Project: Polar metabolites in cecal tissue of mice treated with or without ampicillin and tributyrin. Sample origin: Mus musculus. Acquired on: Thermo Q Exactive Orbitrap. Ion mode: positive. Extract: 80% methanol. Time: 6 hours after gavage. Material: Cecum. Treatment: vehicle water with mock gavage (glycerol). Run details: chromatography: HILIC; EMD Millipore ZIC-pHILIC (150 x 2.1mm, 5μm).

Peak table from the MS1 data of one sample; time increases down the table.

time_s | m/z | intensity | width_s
823 | 236.113 | 5.4e4 | 14
823 | 124.059 | 5.1e4 | 29
823 | 279.119 | 4.5e4 | 15
823 | 153.991 | 4.1e4 | 10
823 | 82.945 | 4.0e4 | 14
823 | 104.045 | 3.8e4 | 19
823 | 367.164 | 3.6e4 | 15
825 | 164.091 | 1.9e5 | 25
825 | 96.922 | 1.2e5 | 15
825 | 158.081 | 1.2e5 | 39
825 | 187.133 | 5.8e4 | 33
825 | 186.149 | 4.1e4 | 25
827 | 346.161 | 3.0e5 | 14
827 | 192.087 | 2.5e5 | 14
827 | 92.016 | 1.6e5 | 15
827 | 80.948 | 1.2e5 | 15
827 | 378.151 | 1.1e5 | 14
827 | 169.036 | 8.6e4 | 8
827 | 338.342 | 8.4e4 | 31
829 | 248.113 | 5.8e5 | 15
829 | 365.105 | 1.5e5 | 12
829 | 89.071 | 1.2e5 | 42
829 | 381.079 | 9.2e4 | 10
829 | 60.056 | 6.6e4 | 33
829 | 137.065 | 4.7e4 | 25
829 | 75.055 | 3.9e4 | 25
829 | 351.113 | 3.7e4 | 14
829 | 101.079 | 3.6e4 | 14
829 | 126.066 | 3.6e4 | 27
831 | 169.986 | 1.9e5 | 8
831 | 185.960 | 1.7e5 | 10
831 | 204.087 | 1.2e5 | 17
831 | 117.102 | 9.8e4 | 40
831 | 351.176 | 9.5e4 | 15
831 | 244.118 | 9.1e4 | 23
831 | 174.112 | 8.1e4 | 29
831 | 226.180 | 8.1e4 | 42
831 | 171.149 | 8.0e4 | 37
831 | 410.167 | 7.9e4 | 17
831 | 256.166 | 7.2e4 | 29
831 | 278.211 | 7.0e4 | 35
831 | 265.112 | 5.7e4 | 23
831 | 360.150 | 5.1e4 | 15
831 | 206.102 | 4.9e4 | 21
831 | 166.046 | 4.6e4 | 19
831 | 328.114 | 4.6e4 | 14
831 | 116.143 | 4.1e4 | 23
831 | 358.126 | 4.0e4 | 10
833 | 148.004 | 4.8e5 | 12
833 | 322.107 | 3.8e5 | 12
833 | 175.108 | 2.5e5 | 15
833 | 176.103 | 2.0e5 | 15
833 | 163.978 | 2.0e5 | 10
833 | 315.158 | 1.3e5 | 17
833 | 100.039 | 1.2e5 | 37
833 | 386.165 | 1.2e5 | 13
833 | 296.116 | 7.7e4 | 21
833 | 319.161 | 7.4e4 | 13
833 | 219.134 | 6.1e4 | 12
833 | 195.123 | 5.9e4 | 31
833 | 216.159 | 5.3e4 | 19
833 | 273.019 | 4.7e4 | 8
833 | 135.084 | 4.0e4 | 12
833 | 109.076 | 3.9e4 | 27
833 | 795.060 | 1.1e5 | 6
833 | 811.033 | 7.8e4 | 8
833 | 545.033 | 4.2e4 | 8
835 | 128.070 | 1.9e5 | 40
835 | 184.073 | 1.8e5 | 31
835 | 124.039 | 1.6e5 | 102
835 | 112.050 | 1.4e5 | 39
835 | 125.071 | 1.3e5 | 102
835 | 58.065 | 1.3e5 | 23
835 | 332.075 | 1.2e5 | 13
835 | 234.097 | 1.1e5 | 19
835 | 229.130 | 1.0e5 | 13
835 | 308.091 | 8.9e4 | 15
835 | 195.088 | 8.2e4 | 13
835 | 282.118 | 7.5e4 | 17
835 | 161.092 | 7.0e4 | 13
835 | 137.046 | 6.4e4 | 29
835 | 367.150 | 5.9e4 | 10
835 | 200.165 | 5.2e4 | 21
835 | 76.076 | 5.2e4 | 31
835 | 266.160 | 4.4e4 | 21
835 | 170.092 | 4.2e4 | 12
835 | 212.164 | 3.6e4 | 27
835 | 523.049 | 3.3e5 | 8
835 | 539.022 | 1.6e5 | 8
835 | 648.063 | 9.3e4 | 8
835 | 789.050 | 9.1e4 | 10
835 | 781.063 | 4.5e4 | 6
835 | 585.555 | 3.7e4 | 8
835 | 664.035 | 3.6e4 | 10
837 | 190.119 | 2.1e5 | 17
837 | 69.033 | 1.9e5 | 19
837 | 170.117 | 1.6e5 | 100
837 | 247.129 | 1.3e5 | 13
837 | 99.055 | 1.2e5 | 110
837 | 196.080 | 5.3e4 | 13
